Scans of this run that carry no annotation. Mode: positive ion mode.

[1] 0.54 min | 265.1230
112.112 ; intensité 15 | 122.070 ; intensité 15 | 123.045 ; intensité 100 | 137.055 ; intensité 8 | 144.049 ; intensité 10 | 145.048 ; intensité 5 | 163.045 ; intensité 6 | 165.054 ; intensité 7 | 166.058 ; intensité 7 | 222.114 ; intensité 31

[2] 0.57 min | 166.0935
81.046 ; intensité 4 | 91.056 ; intensité 12 | 93.074 ; intensité 10 | 103.056 ; intensité 100 | 104.060 ; intensité 13 | 107.047 ; intensité 4 | 120.082 ; intensité 68 | 121.087 ; intensité 4 | 122.088 ; intensité 5

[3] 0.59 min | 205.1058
115.057 ; intensité 25 | 117.060 ; intensité 18 | 118.066 ; intensité 100 | 119.071 ; intensité 13 | 130.065 ; intensité 16 | 132.080 ; intensité 14 | 142.067 ; intensité 21 | 143.073 ; intensité 64 | 144.082 ; intensité 38 | 146.062 ; intensité 61

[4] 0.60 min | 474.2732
123.046 ; intensité 15 | 155.082 ; intensité 5 | 165.055 ; intensité 14 | 222.114 ; intensité 100 | 223.118 ; intensité 10 | 236.133 ; intensité 11 | 254.152 ; intensité 6 | 293.191 ; intensité 6 | 310.215 ; intensité 4 | 457.230 ; intensité 4

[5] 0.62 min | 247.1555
115.058 ; intensité 6 | 116.063 ; intensité 5 | 118.066 ; intensité 40 | 142.066 ; intensité 13 | 143.074 ; intensité 23 | 144.082 ; intensité 38 | 146.061 ; intensité 100 | 147.066 ; intensité 8 | 170.061 ; intensité 12 | 188.070 ; intensité 30

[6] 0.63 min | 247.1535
115.055 ; intensité 7 | 118.066 ; intensité 61 | 142.066 ; intensité 7 | 143.073 ; intensité 21 | 144.081 ; intensité 43 | 146.061 ; intensité 100 | 147.063 ; intensité 13 | 170.059 ; intensité 17 | 188.072 ; intensité 30 | 189.074 ; intensité 7

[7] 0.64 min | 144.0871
90.046 ; intensité 11 | 102.046 ; intensité 17 | 103.055 ; intensité 12 | 115.055 ; intensité 100 | 116.060 ; intensité 32 | 117.058 ; intensité 81 | 118.061 ; intensité 12 | 127.052 ; intensité 16 | 128.048 ; intensité 15 | 142.063 ; intensité 10

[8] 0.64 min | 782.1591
143.073 ; intensité 1 | 144.082 ; intensité 100 | 145.084 ; intensité 14 | 161.110 ; intensité 6 | 162.109 ; intensité 2 | 622.029 ; intensité 13 | 623.033 ; intensité 3

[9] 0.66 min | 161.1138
91.056 ; intensité 9 | 115.056 ; intensité 36 | 116.055 ; intensité 6 | 117.067 ; intensité 35 | 118.065 ; intensité 6 | 127.057 ; intensité 6 | 143.074 ; intensité 67 | 144.081 ; intensité 100 | 145.084 ; intensité 19 | 155.064 ; intensité 14

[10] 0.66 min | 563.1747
107.052 ; intensité 23 | 119.051 ; intensité 22 | 139.041 ; intensité 41 | 147.045 ; intensité 100 | 151.042 ; intensité 21 | 231.066 ; intensité 43 | 255.068 ; intensité 43 | 273.074 ; intensité 34 | 275.054 ; intensité 23 | 287.056 ; intensité 38

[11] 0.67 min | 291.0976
115.059 ; intensité 8 | 123.046 ; intensité 36 | 135.042 ; intensité 8 | 139.040 ; intensité 100 | 144.085 ; intensité 8 | 147.044 ; intensité 12 | 161.058 ; intensité 12 | 165.057 ; intensité 12 | 189.051 ; intensité 13 | 207.067 ; intensité 10

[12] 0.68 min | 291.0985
123.046 ; intensité 44 | 139.040 ; intensité 100 | 140.043 ; intensité 10 | 147.043 ; intensité 33 | 148.048 ; intensité 7 | 161.061 ; intensité 20 | 165.056 ; intensité 16 | 179.072 ; intensité 13 | 189.056 ; intensité 7 | 207.067 ; intensité 16

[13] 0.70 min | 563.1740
107.049 ; intensité 40 | 119.050 ; intensité 41 | 139.041 ; intensité 58 | 147.045 ; intensité 100 | 189.055 ; intensité 38 | 231.067 ; intensité 48 | 255.067 ; intensité 39 | 273.075 ; intensité 43 | 275.055 ; intensité 36 | 287.056 ; intensité 68

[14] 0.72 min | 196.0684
80.048 ; intensité 8 | 107.051 ; intensité 11 | 108.046 ; intensité 70 | 110.072 ; intensité 24 | 123.044 ; intensité 11 | 136.040 ; intensité 53 | 138.067 ; intensité 100 | 139.069 ; intensité 18 | 154.060 ; intensité 10 | 178.052 ; intensité 22

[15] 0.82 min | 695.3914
222.113 ; intensité 100 | 236.134 ; intensité 8 | 293.189 ; intensité 38 | 294.185 ; intensité 11 | 457.240 ; intensité 10 | 474.253 ; intensité 6 | 531.319 ; intensité 13 | 532.330 ; intensité 9 | 622.027 ; intensité 18 | 693.381 ; intensité 6

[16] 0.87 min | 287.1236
105.034 ; intensité 28 | 119.050 ; intensité 6 | 168.102 ; intensité 100 | 172.087 ; intensité 26 | 173.107 ; intensité 21 | 200.085 ; intensité 7 | 216.079 ; intensité 16 | 243.087 ; intensité 34 | 244.107 ; intensité 13 | 272.127 ; intensité 6

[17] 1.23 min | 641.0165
499.990 ; intensité 10 | 517.998 ; intensité 13 | 540.000 ; intensité 11 | 582.020 ; intensité 11 | 601.906 ; intensité 9 | 602.028 ; intensité 100 | 603.028 ; intensité 13 | 604.033 ; intensité 7 | 622.034 ; intensité 10 | 639.332 ; intensité 12

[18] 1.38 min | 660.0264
357.199 ; intensité 5 | 602.026 ; intensité 33 | 657.365 ; intensité 100 | 658.372 ; intensité 34

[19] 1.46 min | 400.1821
115.960 ; intensité 48 | 133.971 ; intensité 84 | 221.109 ; intensité 100 | 222.112 ; intensité 28 | 245.937 ; intensité 14 | 247.124 ; intensité 19 | 288.937 ; intensité 12 | 333.949 ; intensité 14 | 339.223 ; intensité 16 | 393.979 ; intensité 15

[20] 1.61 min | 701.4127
552.960 ; intensité 23 | 622.036 ; intensité 32 | 644.005 ; intensité 100

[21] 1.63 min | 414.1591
196.078 ; intensité 5 | 220.971 ; intensité 4 | 221.061 ; intensité 5 | 221.109 ; intensité 100 | 222.114 ; intensité 16 | 223.123 ; intensité 5 | 247.121 ; intensité 10 | 269.076 ; intensité 5 | 366.182 ; intensité 11 | 367.186 ; intensité 4

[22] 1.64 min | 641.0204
393.975 ; intensité 9 | 455.989 ; intensité 7 | 457.982 ; intensité 8 | 518.015 ; intensité 8 | 521.993 ; intensité 7 | 582.018 ; intensité 12 | 602.023 ; intensité 100 | 603.022 ; intensité 15 | 622.032 ; intensité 9 | 637.974 ; intensité 7

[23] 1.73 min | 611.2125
85.028 ; intensité 8 | 153.020 ; intensité 20 | 171.031 ; intensité 5 | 177.055 ; intensité 20 | 179.037 ; intensité 7 | 219.029 ; intensité 5 | 245.049 ; intensité 5 | 303.088 ; intensité 100 | 304.091 ; intensité 22 | 413.119 ; intensité 5

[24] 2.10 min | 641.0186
477.999 ; intensité 7 | 540.018 ; intensité 9 | 562.009 ; intensité 11 | 582.020 ; intensité 16 | 601.942 ; intensité 8 | 602.023 ; intensité 100 | 603.028 ; intensité 18 | 604.030 ; intensité 8 | 617.968 ; intensité 7 | 637.962 ; intensité 10

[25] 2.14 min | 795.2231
110.071 ; intensité 31 | 155.084 ; intensité 10 | 213.090 ; intensité 10 | 263.141 ; intensité 100 | 264.141 ; intensité 17 | 301.131 ; intensité 9 | 310.142 ; intensité 19 | 311.140 ; intensité 11 | 622.025 ; intensité 10 | 729.940 ; intensité 25

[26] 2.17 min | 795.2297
110.073 ; intensité 52 | 155.083 ; intensité 12 | 195.077 ; intensité 10 | 213.091 ; intensité 13 | 263.141 ; intensité 100 | 264.143 ; intensité 20 | 310.143 ; intensité 13 | 464.217 ; intensité 14 | 711.937 ; intensité 15 | 729.942 ; intensité 16

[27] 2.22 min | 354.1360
183.032 ; intensité 9 | 209.031 ; intensité 7 | 210.039 ; intensité 95 | 211.038 ; intensité 14 | 221.108 ; intensité 59 | 222.112 ; intensité 10 | 253.080 ; intensité 100 | 254.084 ; intensité 14 | 255.077 ; intensité 6 | 279.096 ; intensité 40

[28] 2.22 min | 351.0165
133.822 ; intensité 5 | 209.033 ; intensité 5 | 210.039 ; intensité 100 | 221.104 ; intensité 33 | 247.125 ; intensité 7 | 247.936 ; intensité 6 | 253.080 ; intensité 75 | 279.096 ; intensité 21 | 291.936 ; intensité 5 | 313.949 ; intensité 8

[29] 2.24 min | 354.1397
209.029 ; intensité 4 | 210.039 ; intensité 100 | 211.041 ; intensité 15 | 221.109 ; intensité 43 | 222.111 ; intensité 6 | 247.124 ; intensité 11 | 253.081 ; intensité 73 | 254.083 ; intensité 13 | 279.097 ; intensité 16 | 280.097 ; intensité 3

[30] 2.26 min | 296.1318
209.026 ; intensité 6 | 210.039 ; intensité 100 | 211.038 ; intensité 17 | 221.110 ; intensité 31 | 222.109 ; intensité 5 | 227.064 ; intensité 7 | 249.060 ; intensité 5 | 253.079 ; intensité 41 | 254.083 ; intensité 7 | 279.095 ; intensité 5

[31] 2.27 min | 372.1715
109.063 ; intensité 3 | 133.080 ; intensité 3 | 148.052 ; intensité 55 | 148.088 ; intensité 9 | 149.052 ; intensité 4 | 176.084 ; intensité 100 | 177.087 ; intensité 13 | 247.935 ; intensité 8 | 307.993 ; intensité 3 | 355.956 ; intensité 4

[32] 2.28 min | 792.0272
110.072 ; intensité 42 | 213.089 ; intensité 11 | 235.123 ; intensité 14 | 263.140 ; intensité 100 | 264.143 ; intensité 20 | 310.141 ; intensité 22 | 311.140 ; intensité 14 | 443.204 ; intensité 9 | 464.215 ; intensité 15 | 492.218 ; intensité 12

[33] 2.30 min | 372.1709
121.076 ; intensité 2 | 133.075 ; intensité 2 | 148.052 ; intensité 58 | 148.088 ; intensité 15 | 149.055 ; intensité 2 | 176.082 ; intensité 100 | 177.085 ; intensité 7 | 209.086 ; intensité 2 | 247.936 ; intensité 3 | 355.958 ; intensité 2

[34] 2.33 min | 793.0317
110.072 ; intensité 72 | 213.086 ; intensité 10 | 235.119 ; intensité 12 | 263.140 ; intensité 100 | 264.141 ; intensité 20 | 310.141 ; intensité 24 | 443.205 ; intensité 9 | 464.214 ; intensité 18 | 527.740 ; intensité 9 | 729.943 ; intensité 10

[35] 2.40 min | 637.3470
126.092 ; intensité 7 | 339.214 ; intensité 8 | 343.163 ; intensité 33 | 344.170 ; intensité 100 | 345.175 ; intensité 24 | 389.089 ; intensité 8 | 469.248 ; intensité 16 | 512.225 ; intensité 24 | 538.008 ; intensité 10 | 602.023 ; intensité 29

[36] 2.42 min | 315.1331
105.071 ; intensité 34 | 107.050 ; intensité 93 | 123.045 ; intensité 56 | 133.065 ; intensité 100 | 134.068 ; intensité 16 | 145.066 ; intensité 56 | 149.061 ; intensité 35 | 161.062 ; intensité 23 | 165.057 ; intensité 15 | 279.103 ; intensité 22

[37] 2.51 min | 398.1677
115.960 ; intensité 4 | 133.972 ; intensité 6 | 172.098 ; intensité 5 | 210.039 ; intensité 14 | 221.108 ; intensité 33 | 222.110 ; intensité 8 | 247.126 ; intensité 8 | 253.081 ; intensité 100 | 254.084 ; intensité 14 | 279.096 ; intensité 21

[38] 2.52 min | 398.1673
133.970 ; intensité 6 | 172.099 ; intensité 6 | 210.038 ; intensité 15 | 221.109 ; intensité 35 | 222.112 ; intensité 5 | 247.127 ; intensité 10 | 253.080 ; intensité 100 | 254.085 ; intensité 15 | 279.095 ; intensité 27 | 280.100 ; intensité 4

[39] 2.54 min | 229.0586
103.055 ; intensité 7 | 128.063 ; intensité 34 | 129.069 ; intensité 17 | 131.050 ; intensité 13 | 139.054 ; intensité 17 | 155.060 ; intensité 9 | 157.066 ; intensité 100 | 158.069 ; intensité 13 | 184.054 ; intensité 10 | 185.061 ; intensité 35

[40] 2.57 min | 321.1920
108.081 ; intensité 94 | 136.077 ; intensité 100 | 137.078 ; intensité 9 | 150.092 ; intensité 85 | 151.091 ; intensité 9 | 168.103 ; intensité 65 | 178.085 ; intensité 35 | 196.099 ; intensité 15 | 233.164 ; intensité 19 | 261.154 ; intensité 13

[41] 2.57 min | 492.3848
100.078 ; intensité 4 | 128.071 ; intensité 20 | 156.102 ; intensité 3 | 228.042 ; intensité 2 | 299.238 ; intensité 5 | 320.981 ; intensité 3 | 456.342 ; intensité 2 | 474.357 ; intensité 100 | 475.360 ; intensité 29 | 476.364 ; intensité 5

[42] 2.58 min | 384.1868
158.120 ; intensité 9 | 210.037 ; intensité 19 | 221.109 ; intensité 42 | 222.114 ; intensité 4 | 247.124 ; intensité 9 | 253.081 ; intensité 100 | 254.083 ; intensité 20 | 255.084 ; intensité 4 | 279.094 ; intensité 31 | 280.101 ; intensité 4

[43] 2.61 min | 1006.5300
86.099 ; intensité 22 | 110.072 ; intensité 33 | 155.081 ; intensité 20 | 263.141 ; intensité 100 | 264.144 ; intensité 19 | 310.145 ; intensité 19 | 367.236 ; intensité 52 | 395.229 ; intensité 45 | 464.209 ; intensité 29 | 809.373 ; intensité 21

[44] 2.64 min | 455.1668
107.047 ; intensité 13 | 181.064 ; intensité 7 | 199.076 ; intensité 100 | 200.080 ; intensité 13 | 223.085 ; intensité 4 | 239.074 ; intensité 7 | 251.071 ; intensité 5 | 255.066 ; intensité 8 | 349.102 ; intensité 9 | 362.115 ; intensité 4

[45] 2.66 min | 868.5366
114.094 ; intensité 31 | 129.058 ; intensité 53 | 147.065 ; intensité 30 | 253.193 ; intensité 100 | 254.196 ; intensité 36 | 396.322 ; intensité 44 | 622.032 ; intensité 38 | 850.481 ; intensité 64 | 851.499 ; intensité 25 | 866.488 ; intensité 69

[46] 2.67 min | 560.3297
89.062 ; intensité 42 | 133.086 ; intensité 100 | 177.113 ; intensité 46 | 221.138 ; intensité 29 | 331.170 ; intensité 31 | 337.160 ; intensité 28 | 387.219 ; intensité 60 | 557.297 ; intensité 34 | 557.799 ; intensité 52 | 558.299 ; intensité 24

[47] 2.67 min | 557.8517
89.059 ; intensité 40 | 119.050 ; intensité 30 | 124.082 ; intensité 27 | 133.084 ; intensité 53 | 177.113 ; intensité 100 | 221.138 ; intensité 26 | 277.093 ; intensité 27 | 347.234 ; intensité 24 | 437.237 ; intensité 24 | 523.286 ; intensité 26

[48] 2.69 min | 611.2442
263.118 ; intensité 7 | 291.113 ; intensité 24 | 292.114 ; intensité 9 | 323.141 ; intensité 5 | 324.151 ; intensité 6 | 325.162 ; intensité 5 | 449.171 ; intensité 100 | 450.171 ; intensité 32 | 451.172 ; intensité 10 | 468.250 ; intensité 6

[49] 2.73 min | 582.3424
133.088 ; intensité 100 | 144.078 ; intensité 22 | 166.089 ; intensité 20 | 177.114 ; intensité 60 | 218.098 ; intensité 22 | 221.135 ; intensité 25 | 283.168 ; intensité 21 | 558.017 ; intensité 54 | 579.318 ; intensité 46 | 579.818 ; intensité 47

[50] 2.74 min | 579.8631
89.060 ; intensité 57 | 133.085 ; intensité 100 | 161.134 ; intensité 18 | 177.112 ; intensité 87 | 221.140 ; intensité 26 | 243.125 ; intensité 16 | 339.219 ; intensité 20 | 419.154 ; intensité 16 | 525.284 ; intensité 16 | 569.297 ; intensité 16

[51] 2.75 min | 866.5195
866.305 ; intensité 1 | 866.492 ; intensité 100

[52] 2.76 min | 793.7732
183.148 ; intensité 27 | 197.135 ; intensité 17 | 211.142 ; intensité 16 | 213.088 ; intensité 100 | 256.124 ; intensité 14 | 284.125 ; intensité 35 | 339.206 ; intensité 12 | 514.176 ; intensité 22 | 729.937 ; intensité 13 | 764.437 ; intensité 14

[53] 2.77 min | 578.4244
114.093 ; intensité 18 | 147.117 ; intensité 21 | 161.132 ; intensité 26 | 255.211 ; intensité 100 | 256.215 ; intensité 26 | 273.223 ; intensité 20 | 435.274 ; intensité 20 | 560.393 ; intensité 62 | 561.411 ; intensité 15 | 576.391 ; intensité 20

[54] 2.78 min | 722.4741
181.055 ; intensité 18 | 539.995 ; intensité 20 | 622.037 ; intensité 51 | 720.448 ; intensité 100

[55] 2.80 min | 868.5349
868.505 ; intensité 100

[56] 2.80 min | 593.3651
87.048 ; intensité 9 | 89.061 ; intensité 14 | 131.070 ; intensité 9 | 133.087 ; intensité 100 | 177.113 ; intensité 72 | 221.140 ; intensité 20 | 283.175 ; intensité 18 | 287.150 ; intensité 8 | 316.116 ; intensité 28 | 398.341 ; intensité 24

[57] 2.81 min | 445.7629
85.027 ; intensité 3 | 98.096 ; intensité 5 | 255.212 ; intensité 2 | 380.335 ; intensité 2 | 398.262 ; intensité 3 | 398.343 ; intensité 100 | 399.345 ; intensité 40 | 400.349 ; intensité 8 | 428.314 ; intensité 5 | 430.337 ; intensité 4

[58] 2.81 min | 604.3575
89.060 ; intensité 26 | 133.087 ; intensité 89 | 177.115 ; intensité 39 | 188.099 ; intensité 27 | 221.144 ; intensité 30 | 277.002 ; intensité 22 | 398.342 ; intensité 100 | 399.349 ; intensité 23 | 445.753 ; intensité 27 | 601.833 ; intensité 37

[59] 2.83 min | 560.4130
98.096 ; intensité 3 | 398.345 ; intensité 4 | 558.380 ; intensité 100

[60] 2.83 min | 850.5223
850.494 ; intensité 100

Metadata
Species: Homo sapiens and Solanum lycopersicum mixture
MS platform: maXis
Sample: material: mixture of human serum (NIST SRM 1950), human fecal extracts and tomato seedling extract; extract: 70/30 methanol/water, SPE Oasis HLB; serum percent: 50
Data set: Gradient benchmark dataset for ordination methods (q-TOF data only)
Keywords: Non targeted LC-MS/MS, metabolomics, Benchmarking dataset, Gradient benchmarking dataset, Pyramid benchmarking dataset
